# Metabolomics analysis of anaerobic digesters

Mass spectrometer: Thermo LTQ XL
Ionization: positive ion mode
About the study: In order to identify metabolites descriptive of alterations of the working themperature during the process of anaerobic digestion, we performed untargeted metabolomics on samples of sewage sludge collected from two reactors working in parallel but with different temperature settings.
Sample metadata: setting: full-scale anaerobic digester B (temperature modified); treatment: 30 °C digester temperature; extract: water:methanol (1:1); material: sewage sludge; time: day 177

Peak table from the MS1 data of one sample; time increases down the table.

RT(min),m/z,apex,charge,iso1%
13.13,158.985,9.2e3,-,-
13.16,463.301,3.4e4,-,-
13.16,261.130,7.8e3,-,-
13.19,193.143,9.5e3,-,-
13.19,551.353,8.0e3,-,-
13.20,178.125,6.0e4,-,-
13.20,288.119,1.9e4,-,-
13.20,80.947,1.4e4,-,-
13.20,193.141,8.6e3,-,-
13.22,123.091,3.4e5,-,-
13.22,136.940,2.8e5,-,-
13.22,286.120,5.2e4,-,-
13.22,118.086,3.6e4,-,-
13.22,268.103,2.1e4,-,-
13.22,131.162,1.2e4,-,-
13.22,406.072,8.5e3,-,-
13.22,121.969,7.5e3,-,-
13.23,112.895,2.0e4,-,-
13.23,284.084,2.0e4,-,-
13.25,114.892,1.2e4,-,-
13.25,198.950,8.1e3,-,-
13.26,274.273,1.3e4,-,-
13.26,464.305,1.1e4,-,-
13.26,117.113,9.2e3,-,-
13.28,64.017,8.5e3,-,-
13.28,436.253,8.3e3,-,-
13.29,77.004,9.8e3,-,-
13.29,163.132,8.4e3,-,-
13.29,391.224,7.9e3,-,-
13.31,370.295,1.2e4,-,-
13.32,82.026,1.6e4,-,-
13.32,402.047,1.3e4,-,-
13.32,391.283,1.2e4,-,-
13.34,286.107,5.6e4,-,-
13.34,320.094,1.3e4,-,-
13.34,100.112,9.0e3,-,-
13.35,101.070,4.5e4,-,-
13.38,305.156,1.2e4,-,-
13.38,234.917,8.6e3,-,-
13.40,326.067,3.7e4,-,-
13.40,268.099,1.5e4,-,-
13.41,289.112,1.5e4,-,-
13.41,164.097,9.0e3,-,-
13.43,130.158,1.2e5,-,-
13.43,164.140,1.5e4,-,-
13.43,146.099,1.1e4,-,-
13.43,214.083,1.1e4,-,-
13.43,60.057,9.5e3,-,-
13.43,155.154,7.7e3,-,-
13.44,288.117,1.7e4,-,-
13.44,164.079,1.6e4,-,-
13.44,124.086,1.1e4,-,-
13.44,345.170,1.0e4,-,-
13.44,344.984,1.0e4,-,-
13.45,123.091,3.2e5,-,-
13.45,164.112,1.2e5,-,-
13.45,192.141,1.2e5,-,-
13.45,419.276,4.3e4,1,34
13.45,309.097,3.7e4,-,-
13.48,123.091,3.7e5,-,-
13.48,98.918,9.1e3,-,-
13.48,207.159,7.9e3,-,-
13.50,165.109,2.9e5,1,4
13.50,140.001,1.9e5,-,-
13.50,158.996,1.0e5,-,-
13.50,309.098,3.3e4,-,-
13.50,112.895,1.9e4,-,-
13.50,117.113,7.9e3,-,-
13.51,131.117,1.1e5,-,-
13.51,286.108,4.2e4,-,-
13.51,360.958,1.2e4,-,-
13.53,164.107,1.3e5,-,-
13.53,98.000,1.2e4,-,-
13.54,200.019,4.3e4,-,-
13.54,200.016,2.4e4,-,-
13.54,273.167,9.8e3,-,-
13.56,196.952,3.3e5,-,-
13.56,180.978,3.3e5,1,3
13.56,278.955,7.5e4,-,-
13.56,98.975,2.2e4,-,-
13.56,197.960,1.2e4,-,-
13.56,132.121,9.7e3,-,-
13.56,286.098,8.2e3,-,-
13.57,240.999,1.1e5,1,12
13.57,200.026,4.6e4,-,-
13.57,200.014,1.7e4,-,-
13.57,165.050,1.4e4,-,-
13.57,193.142,9.3e3,-,-
13.57,286.101,8.3e3,-,-
13.57,162.989,7.9e3,-,-
13.59,222.004,7.8e4,-,-
13.59,98.975,3.1e4,-,-
13.59,356.472,1.3e4,-,-
13.59,572.941,9.3e3,-,-
13.59,90.525,8.8e3,-,-
13.60,158.996,4.1e5,-,-
13.60,338.967,9.3e4,-,-
13.60,164.100,1.4e4,-,-
13.60,420.970,1.3e4,-,-
13.60,194.623,9.5e3,-,-
13.60,420.281,8.5e3,-,-
13.62,218.033,4.3e5,-,-
13.62,384.081,5.2e4,-,-
13.62,268.097,2.5e4,-,-
13.62,377.006,2.3e4,-,-
13.62,567.327,1.8e4,-,-
13.62,207.158,1.2e4,-,-
13.62,277.477,1.2e4,-,-
13.62,274.273,1.1e4,-,-
13.62,305.087,1.0e4,-,-
13.62,243.287,9.8e3,-,-
13.62,192.544,9.2e3,-,-
13.62,158.000,8.5e3,-,-
13.63,82.026,1.8e4,-,-
13.63,324.061,8.6e3,-,-
13.65,158.012,2.0e5,-,-
13.65,496.955,1.3e4,-,-
13.66,192.052,8.7e3,-,-
13.66,143.994,7.6e3,-,-
13.68,218.033,3.9e5,-,-
13.68,123.091,3.6e5,-,-
13.68,164.114,7.1e4,-,-
13.68,200.029,3.0e4,-,-
13.68,166.113,1.9e4,-,-
13.68,164.080,1.4e4,-,-
13.68,81.520,1.2e4,-,-
13.69,260.196,2.4e4,-,-
13.69,274.187,1.4e4,-,-
13.69,256.945,9.0e3,-,-
13.71,131.162,1.3e4,-,-
13.71,168.122,8.1e3,-,-
13.72,436.945,1.3e4,-,-
13.74,98.975,2.7e4,-,-
13.74,181.981,9.2e3,-,-
13.75,200.020,5.5e4,-,-
13.75,286.107,3.2e4,-,-
13.75,180.987,1.5e4,-,-
13.75,268.102,1.5e4,-,-
13.75,256.949,1.3e4,-,-
13.75,370.294,1.2e4,-,-
13.75,138.938,1.1e4,-,-
13.75,158.988,9.6e3,-,-
13.77,240.015,1.9e4,-,-
13.77,199.001,1.5e4,-,-
13.77,200.032,1.2e4,-,-
13.78,88.075,1.2e5,-,-
13.78,286.119,3.8e4,-,-
13.78,262.041,1.2e4,-,-
13.78,159.015,9.2e3,-,-
13.80,123.091,3.4e5,-,-
13.80,239.106,1.9e4,-,-
13.80,268.102,1.8e4,-,-
13.80,186.995,7.6e3,-,-
13.81,165.109,2.9e5,-,-
13.81,158.985,2.4e4,-,-
13.82,77.071,2.4e4,-,-
13.82,420.280,1.5e4,-,-
13.82,307.488,9.3e3,-,-
13.85,81.987,5.2e4,-,-
13.85,309.098,2.5e4,-,-
13.85,177.006,1.2e4,-,-
13.87,246.206,2.5e4,-,-
13.87,213.934,1.3e4,-,-
13.87,217.104,8.6e3,-,-
13.88,165.109,2.8e5,-,-
13.88,146.093,2.1e4,-,-
13.88,143.994,1.4e4,-,-
13.88,199.941,1.1e4,-,-
13.88,194.625,8.9e3,-,-
13.88,181.981,8.1e3,-,-
13.90,168.122,9.8e3,-,-
13.91,158.001,1.2e4,-,-
13.91,370.295,1.1e4,-,-
13.93,139.992,1.3e4,-,-
13.93,159.999,1.2e4,-,-
13.93,464.306,1.2e4,-,-
13.94,98.975,3.1e4,-,-
13.94,200.042,1.4e4,-,-
13.94,81.520,1.1e4,-,-
13.94,82.026,1.1e4,-,-
13.94,382.028,8.3e3,-,-
13.96,123.091,3.6e5,-,-
13.96,60.057,9.0e3,-,-
13.96,131.162,8.5e3,-,-
13.97,436.943,1.1e4,-,-
13.97,306.263,1.0e4,-,-
13.97,163.132,1.0e4,-,-
13.99,165.109,3.0e5,-,-
13.99,200.030,1.4e4,-,-
13.99,567.328,1.3e4,-,-
14.00,166.106,1.9e5,-,-
14.00,101.070,5.3e4,-,-
14.00,414.953,3.2e4,-,-
14.00,59.061,2.7e4,-,-
14.02,309.098,1.8e4,-,-
14.02,96.921,1.5e4,-,-
14.02,200.105,7.6e3,-,-
14.03,326.067,2.7e4,-,-
14.05,325.072,3.0e4,-,-
14.05,164.120,1.7e4,-,-
